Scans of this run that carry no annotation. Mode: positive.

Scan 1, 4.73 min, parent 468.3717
mz,intensity
151.071,17
164.089,6
177.105,18
283.167,39
410.313,100
410.333,28
451.363,53

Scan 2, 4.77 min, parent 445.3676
mz,intensity
137.054,8
165.090,49
296.998,24
316.178,31
403.364,28
417.381,42
427.333,7
427.369,54
428.319,100
428.397,14

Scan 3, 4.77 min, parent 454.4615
mz,intensity
88.119,17
413.267,100
437.407,4
437.433,33
437.450,12
454.460,8

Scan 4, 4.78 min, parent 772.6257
mz,intensity
184.080,53
263.226,44
307.260,52
307.278,16
382.341,6
413.263,12
414.265,6
414.279,12
457.349,13
457.359,49
737.593,16
755.591,100
772.634,80

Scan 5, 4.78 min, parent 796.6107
mz,intensity
184.078,4
227.198,12
613.475,8
709.404,12
709.429,23
779.415,30
796.607,100

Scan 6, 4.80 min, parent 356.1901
mz,intensity
57.072,14
73.032,31
89.057,6
89.064,3
93.073,12
121.062,14
121.071,5
133.086,21
165.093,16
177.108,3
177.118,8
227.129,49
233.185,10
253.139,13
283.166,11
283.179,16
311.171,29
339.257,8
356.194,100

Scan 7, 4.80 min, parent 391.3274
mz,intensity
149.024,100
167.034,12
279.159,7

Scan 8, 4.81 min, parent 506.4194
mz,intensity
88.114,54
432.364,11
432.398,8
433.372,8
433.383,8
433.392,13
506.422,100

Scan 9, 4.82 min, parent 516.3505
mz,intensity
359.206,20
443.365,100
516.347,80

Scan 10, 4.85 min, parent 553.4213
mz,intensity
59.062,27
553.416,100

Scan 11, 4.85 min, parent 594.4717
mz,intensity
83.088,2
100.113,19
132.143,10
267.270,3
469.348,2
594.476,100

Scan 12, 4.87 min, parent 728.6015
mz,intensity
102.125,3
102.132,7
103.133,4
245.235,2
263.228,7
263.248,2
307.246,5
307.265,36
369.223,10
413.327,28
413.338,7
455.298,7
493.395,7
668.460,3
693.569,21
711.574,8
711.603,10
728.595,100

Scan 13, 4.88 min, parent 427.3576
mz,intensity
88.116,12
89.116,4
137.105,5
165.089,40
177.087,9
191.114,5
203.105,6
205.125,7
231.134,4
289.207,7
392.337,10
399.353,8
410.335,68
427.357,100

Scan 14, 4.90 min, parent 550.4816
mz,intensity
88.114,40
204.977,2
400.992,5
490.249,12
490.268,11
550.485,100

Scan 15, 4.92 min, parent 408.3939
mz,intensity
149.024,100
167.032,12
261.148,7
279.158,8
391.283,50

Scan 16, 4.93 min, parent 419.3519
mz,intensity
71.088,26
85.105,13
121.027,4
127.149,16
149.024,100
153.054,15
275.163,30
293.165,13
419.349,48

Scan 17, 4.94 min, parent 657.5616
mz,intensity
88.112,4
195.062,9
309.038,5
383.239,50
384.251,13
467.378,10
468.375,7
485.356,7
558.462,100
561.349,15
592.384,11
640.415,8
640.447,15
657.555,64

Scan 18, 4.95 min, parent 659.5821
mz,intensity
102.130,10
251.122,28
377.237,5
413.274,19
486.358,12
517.378,3
517.399,23
523.319,6
599.291,27
599.333,10
599.435,13
659.584,100

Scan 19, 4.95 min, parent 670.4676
mz,intensity
239.242,2
385.277,7
385.303,7
505.331,7
519.378,17
625.402,11
625.424,2
653.427,31
670.459,100

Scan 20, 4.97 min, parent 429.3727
mz,intensity
88.114,13
89.061,4
102.129,6
121.069,3
137.089,4
165.090,62
205.124,8
209.117,6
271.156,16
272.157,30
299.148,7
300.153,7
308.996,3
324.992,6
369.079,3
429.372,100

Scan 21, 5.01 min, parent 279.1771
mz,intensity
88.113,6
98.976,100
149.024,33
158.997,57
159.033,76
171.036,7
173.057,4
201.044,43
219.014,6
219.057,31
219.094,17

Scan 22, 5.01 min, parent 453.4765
mz,intensity
59.067,4
88.113,69
100.114,8
102.131,10
197.127,8
210.151,14
221.021,8
366.377,11
386.347,11
393.170,15
393.194,11
418.361,4
433.259,8
435.292,8
453.476,100

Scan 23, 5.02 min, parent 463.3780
mz,intensity
88.116,2
177.091,9
399.379,2
403.361,2
417.376,12
421.360,7
427.349,13
445.365,34
446.120,10
463.372,100

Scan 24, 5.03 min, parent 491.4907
mz,intensity
59.061,3
83.088,7
100.113,78
101.114,39
149.024,6
392.289,16
418.396,5
418.416,7
458.356,4
491.496,100

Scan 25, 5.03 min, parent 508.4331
mz,intensity
88.113,37
102.124,15
448.042,10
473.292,32
508.438,100

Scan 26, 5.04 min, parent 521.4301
mz,intensity
59.063,47
81.072,44
102.128,37
103.126,50
416.367,100
448.417,52
504.312,28

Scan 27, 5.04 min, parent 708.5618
mz,intensity
184.076,1
199.164,4
227.202,25
271.228,2
283.275,1
317.206,3
409.253,2
413.259,2
503.469,2
517.467,18
517.487,6
523.452,3
523.491,2
593.503,9
593.537,3
648.271,3
691.451,3
708.559,100

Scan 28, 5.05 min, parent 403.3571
mz,intensity
137.064,47
259.240,4
403.358,100

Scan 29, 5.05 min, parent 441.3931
mz,intensity
59.063,12
88.114,21
102.133,23
172.951,40
181.086,100
354.207,43

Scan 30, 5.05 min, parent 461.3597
mz,intensity
153.058,34
155.066,9
183.062,19
401.373,19
419.357,100
426.392,10
429.370,31

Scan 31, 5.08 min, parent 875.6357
mz,intensity
413.263,100
485.361,11
599.505,11
697.527,7
812.722,4
817.495,10
858.561,5
859.542,8
875.647,44

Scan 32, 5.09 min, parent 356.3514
mz,intensity
57.072,7
73.032,4
89.063,7
93.069,4
121.065,13
133.088,8
165.091,14
177.116,9
205.114,5
227.130,88
283.174,32
283.263,41
296.164,4
311.141,4
311.168,27
339.174,4
339.261,6
356.354,100

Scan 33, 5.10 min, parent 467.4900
mz,intensity
102.126,15
365.200,6
379.354,12
381.342,18
421.364,100

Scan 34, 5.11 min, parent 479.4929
mz,intensity
88.114,100
89.116,27
461.297,4
479.490,22

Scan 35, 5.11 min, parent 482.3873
mz,intensity
88.113,9
165.085,9
424.328,48
482.387,100

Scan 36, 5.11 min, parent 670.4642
mz,intensity
119.093,14
239.229,80
670.460,100

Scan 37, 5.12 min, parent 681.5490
mz,intensity
498.483,15
622.463,7
622.486,10
646.423,4
664.456,1
681.550,100

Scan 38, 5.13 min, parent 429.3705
mz,intensity
88.111,16
102.131,4
165.092,83
271.149,13
272.160,19
429.374,100

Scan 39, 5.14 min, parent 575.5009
mz,intensity
95.090,1
123.116,3
413.263,8
515.296,3
517.342,15
575.507,100

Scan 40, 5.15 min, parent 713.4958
mz,intensity
444.237,8
517.480,5
654.430,18
654.458,15
713.501,100

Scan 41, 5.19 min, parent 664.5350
mz,intensity
227.203,34
540.474,2
549.480,2
557.241,3
565.406,1
647.513,2
664.532,100

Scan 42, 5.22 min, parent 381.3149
mz,intensity
59.063,2
101.116,1
102.131,4
143.082,1
145.100,4
154.930,4
159.118,2
169.099,3
172.942,9
173.093,3
175.110,5
175.121,1
187.120,6
213.127,5
214.987,4
216.950,5
260.958,21
280.095,6
298.139,1
321.025,2
339.121,2
346.198,3
353.283,2
364.190,5
381.310,100

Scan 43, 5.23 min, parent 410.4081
mz,intensity
59.060,11
88.118,7
114.134,10
149.023,58
150.027,35
151.026,17
168.038,32
169.037,8
262.982,14
281.164,15
352.352,5
393.288,100
393.318,8
393.375,6
410.412,8

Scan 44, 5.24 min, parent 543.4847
mz,intensity
123.120,2
197.965,2
226.015,2
253.039,3
254.043,2
404.350,1
470.395,14
483.334,2
496.285,2
508.333,3
526.351,3
526.435,1
543.488,100

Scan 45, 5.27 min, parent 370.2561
mz,intensity
73.027,4
87.047,5
162.944,26
353.343,11
361.243,26
370.257,100

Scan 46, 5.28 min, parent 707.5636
mz,intensity
317.214,3
494.494,5
500.489,2
524.500,21
648.490,28
707.567,100

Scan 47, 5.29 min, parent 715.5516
mz,intensity
500.467,8
540.476,22
616.184,100
616.206,5
648.525,17
664.463,7
697.520,5
707.572,75
708.564,10

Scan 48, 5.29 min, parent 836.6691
mz,intensity
165.091,79
184.074,6
429.373,87
446.400,34
649.509,16
650.513,26
651.529,100
723.550,9
776.469,13
776.520,6
778.516,17
836.669,69

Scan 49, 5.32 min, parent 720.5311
mz,intensity
149.025,5
313.136,7
313.158,5
330.183,7
391.284,6
391.296,2
461.791,4
500.501,20
518.483,2
518.510,5
720.523,100

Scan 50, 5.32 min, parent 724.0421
mz,intensity
540.471,66
541.477,13
664.466,100
665.474,22

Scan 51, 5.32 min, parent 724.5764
mz,intensity
540.479,14
541.478,65
664.461,22
665.468,100
722.242,8

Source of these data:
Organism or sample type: Homo sapiens
Material: subcutaneous adipose tissue
Method: QTOF positive mode
Treatment: before acute exercise
Data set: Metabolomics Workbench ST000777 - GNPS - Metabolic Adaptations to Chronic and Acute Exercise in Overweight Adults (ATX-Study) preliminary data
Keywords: Metabolomics Workbench, ST000777, MS analysis
MassIVE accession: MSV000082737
